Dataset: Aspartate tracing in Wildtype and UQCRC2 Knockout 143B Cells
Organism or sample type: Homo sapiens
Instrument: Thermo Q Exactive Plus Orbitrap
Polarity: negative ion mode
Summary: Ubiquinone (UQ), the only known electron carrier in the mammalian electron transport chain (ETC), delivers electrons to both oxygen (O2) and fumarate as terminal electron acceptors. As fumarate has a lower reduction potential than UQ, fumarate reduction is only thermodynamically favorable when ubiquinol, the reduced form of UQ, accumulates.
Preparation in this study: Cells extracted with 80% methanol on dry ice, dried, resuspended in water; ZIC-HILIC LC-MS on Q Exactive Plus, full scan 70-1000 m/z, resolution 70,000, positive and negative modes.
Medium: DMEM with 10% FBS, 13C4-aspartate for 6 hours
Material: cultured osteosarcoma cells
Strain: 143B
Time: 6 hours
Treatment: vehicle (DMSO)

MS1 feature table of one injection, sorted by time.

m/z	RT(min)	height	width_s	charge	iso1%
434.102	8.62	9.5e4	10	-	-
124.051	8.62	9.3e4	11	-	-
265.086	8.62	6.7e4	13	-	-
95.024	8.62	6.7e4	20	-	-
147.066	8.62	5.3e4	7	-	-
487.010	8.62	4.7e4	7	1	41
556.105	8.62	3.7e4	8	-	-
136.996	8.62	3.3e4	10	-	-
149.985	8.62	2.8e4	9	-	-
469.047	8.62	2.3e4	11	-	-
578.072	8.63	3.0e4	8	1	55
475.054	8.63	2.7e4	9	-	-
344.032	8.63	2.7e4	14	-	-
292.046	8.63	2.6e4	10	-	-
453.073	8.64	1.6e5	9	1	13
243.062	8.64	9.4e4	13	-	-
578.088	8.64	6.2e4	7	-	-
158.089	8.64	5.5e4	23	-	-
255.246	8.64	5.4e4	27	-	-
193.072	8.64	4.4e4	9	-	-
306.131	8.64	4.3e4	7	-	-
158.128	8.64	3.8e4	7	-	-
227.992	8.64	3.1e4	7	-	-
406.001	8.65	3.9e4	7	-	-
255.221	8.65	3.4e4	33	-	-
682.118	8.65	3.0e4	6	-	-
635.142	8.65	2.7e4	10	-	-
489.006	8.65	2.5e4	9	-	-
108.020	8.67	4.6e4	9	-	-
215.128	8.67	4.4e4	50	-	-
137.096	8.67	4.3e4	23	-	-
96.976	8.67	3.9e4	30	-	-
135.944	8.67	3.8e4	7	-	-
328.058	8.69	1.9e5	14	-	-
328.046	8.69	6.1e4	7	-	-
143.034	8.69	4.0e4	17	-	-
84.008	8.69	2.9e4	7	-	-
298.247	8.69	2.3e4	10	-	-
306.022	8.70	3.4e4	4	-	-
362.993	8.70	2.7e4	19	-	-
613.160	8.72	1.3e5	10	-	-
796.227	8.72	1.1e5	11	-	-
146.060	8.72	6.7e4	10	-	-
306.255	8.72	5.3e4	11	-	-
328.127	8.72	5.0e4	13	-	-
156.102	8.72	3.7e4	26	-	-
521.132	8.72	2.8e4	11	-	-
150.055	8.72	2.3e4	6	-	-
289.069	8.72	5.2e4	16	-	-
306.126	8.72	3.0e4	5	-	-
125.899	8.74	1.1e5	10	-	-
363.992	8.74	5.9e4	15	-	-
305.901	8.74	5.9e4	7	-	-
129.539	8.74	4.1e4	11	-	-
166.050	8.74	3.1e4	6	-	-
329.061	8.74	2.7e4	13	-	-
290.061	8.74	2.3e4	13	-	-
306.105	8.74	6.6e4	13	-	-
306.115	8.74	6.0e4	10	-	-
306.131	8.74	5.2e4	6	-	-
306.026	8.74	5.0e4	10	-	-
275.099	8.74	4.0e4	12	-	-
76.519	8.76	1.2e5	16	-	-
143.045	8.76	1.2e5	14	-	-
361.996	8.76	1.1e5	14	-	-
214.070	8.76	5.5e4	10	-	-
345.087	8.76	4.5e4	18	-	-
200.056	8.76	4.3e4	14	-	-
158.081	8.76	4.3e4	27	-	-
221.117	8.76	3.7e4	10	-	-
153.054	8.76	2.7e4	6	-	-
349.120	8.76	2.7e4	11	-	-
335.075	8.76	2.3e4	9	-	-
260.088	8.77	7.4e4	9	-	-
242.078	8.77	4.5e4	16	-	-
160.006	8.79	9.1e4	17	-	-
175.024	8.79	6.7e4	19	-	-
797.225	8.79	5.1e4	10	-	-
262.086	8.79	4.2e4	14	-	-
189.039	8.79	4.1e4	10	-	-
673.207	8.79	3.3e4	11	-	-
307.114	8.79	2.7e4	10	-	-
146.037	8.81	1.9e5	9	-	-
210.088	8.81	1.4e5	16	-	-
228.098	8.81	1.1e5	14	-	-
427.124	8.81	8.6e4	11	-	-
177.033	8.81	6.9e4	16	-	-
365.124	8.81	6.0e4	11	-	-
855.275	8.81	5.2e4	6	-	-
136.995	8.81	4.6e4	7	-	-
179.045	8.81	4.5e4	13	-	-
187.133	8.81	4.1e4	13	-	-
136.039	8.81	4.0e4	16	-	-
197.056	8.81	4.0e4	7	-	-
548.190	8.82	1.7e5	10	1	20
445.090	8.82	4.2e4	11	-	-
274.093	8.82	3.1e4	16	-	-
154.026	8.83	1.9e5	16	-	-
695.243	8.83	1.5e5	12	-	-
83.024	8.83	1.3e5	9	-	-
151.061	8.83	1.0e5	7	-	-
146.034	8.83	9.2e4	6	-	-
226.048	8.83	7.7e4	13	-	-
123.992	8.83	7.0e4	14	-	-
98.972	8.83	7.0e4	16	-	-
305.905	8.83	6.3e4	14	-	-
490.145	8.83	6.0e4	11	-	-
127.896	8.83	5.9e4	23	-	-
584.167	8.83	4.9e4	10	-	-
81.044	8.83	4.4e4	9	-	-
246.063	8.83	4.3e4	9	-	-
167.106	8.83	4.2e4	30	-	-
170.081	8.83	4.1e4	27	-	-
283.255	8.83	4.1e4	10	-	-
192.102	8.83	4.0e4	10	-	-
257.090	8.83	3.5e4	4	-	-
304.115	8.84	4.5e4	14	-	-
401.100	8.84	3.6e4	11	-	-
145.986	8.86	1.4e5	11	-	-
167.034	8.86	7.3e4	11	-	-
184.133	8.86	6.3e4	36	-	-
672.208	8.86	5.6e4	13	-	-
200.173	8.86	4.6e4	14	-	-
287.101	8.86	4.4e4	10	-	-
281.038	8.86	4.1e4	6	-	-
108.020	8.86	4.1e4	10	-	-
286.060	8.86	4.1e4	13	-	-
110.984	8.86	3.9e4	13	-	-
243.159	8.86	3.5e4	9	-	-
181.086	8.86	3.2e4	6	-	-
243.075	8.86	6.7e4	13	-	-
146.059	8.88	1.5e5	6	-	-
88.003	8.88	5.8e4	99	-	-
200.068	8.88	5.8e4	11	-	-
150.057	8.88	4.9e4	6	-	-
108.044	8.88	4.9e4	13	-	-
156.065	8.88	4.7e4	160	-	-
337.093	8.88	4.2e4	10	-	-
127.014	8.88	2.6e4	7	-	-
292.008	8.88	2.4e4	9	-	-
307.008	8.88	2.3e4	9	-	-
131.070	8.91	1.2e5	47	-	-
114.935	8.91	6.5e4	30	-	-
141.054	8.91	5.9e4	24	-	-
135.055	8.91	4.4e4	18	-	-
351.094	8.91	3.7e4	14	-	-
397.114	8.91	3.5e4	11	-	-
127.987	8.91	3.4e4	6	-	-
237.133	8.91	2.3e4	6	-	-
125.899	8.93	1.2e5	7	-	-
197.096	8.93	6.3e4	95	-	-
476.165	8.93	4.1e4	4	-	-
512.177	8.93	3.9e4	13	-	-
103.052	8.93	3.4e4	9	-	-
276.997	8.93	3.1e4	9	-	-
105.935	8.93	3.1e4	6	-	-
660.234	8.93	3.0e4	10	-	-
223.133	8.93	2.8e4	4	-	-
168.027	8.95	1.9e5	17	-	-
468.129	8.95	9.0e4	26	1	24
842.296	8.95	7.6e4	9	-	-
330.115	8.95	7.2e4	10	-	-
293.099	8.95	5.7e4	9	-	-
136.862	8.95	5.1e4	9	-	-
160.042	8.95	4.7e4	11	-	-
696.247	8.95	4.6e4	12	1	52
261.149	8.95	2.3e4	10	-	-
659.231	8.96	9.6e4	11	-	-
175.037	8.98	1.7e5	13	-	-
186.025	8.98	1.0e5	18	-	-
349.018	8.98	9.8e4	11	-	-
105.018	8.98	4.8e4	4	-	-
72.008	8.98	4.5e4	26	-	-
220.973	8.98	2.7e4	4	-	-
343.090	8.98	1.2e5	14	1	15
83.024	9.00	1.6e5	6	-	-
91.029	9.00	1.2e5	6	-	-
133.051	9.00	9.4e4	13	-	-
100.039	9.00	6.8e4	7	-	-
173.965	9.00	6.1e4	9	-	-
183.065	9.00	5.4e4	7	-	-
351.014	9.00	4.5e4	10	-	-
82.040	9.00	4.4e4	6	-	-
137.034	9.00	4.4e4	9	-	-
167.107	9.00	4.3e4	6	-	-
123.080	9.00	4.0e4	19	-	-
90.045	9.00	3.4e4	6	-	-
315.068	9.00	1.3e5	10	1	19
498.134	9.00	5.7e4	10	-	-
357.133	9.00	4.9e4	17	-	-
331.055	9.00	3.8e4	11	-	-
146.053	9.02	1.4e5	11	-	-
118.032	9.02	1.3e5	19	-	-
157.128	9.02	8.0e4	30	-	-
183.970	9.02	5.3e4	10	-	-
211.133	9.02	4.4e4	11	-	-
78.957	9.02	4.3e4	6	-	-
135.970	9.02	3.7e4	7	-	-
245.971	9.02	3.7e4	8	-	-
184.000	9.02	3.2e4	7	-	-
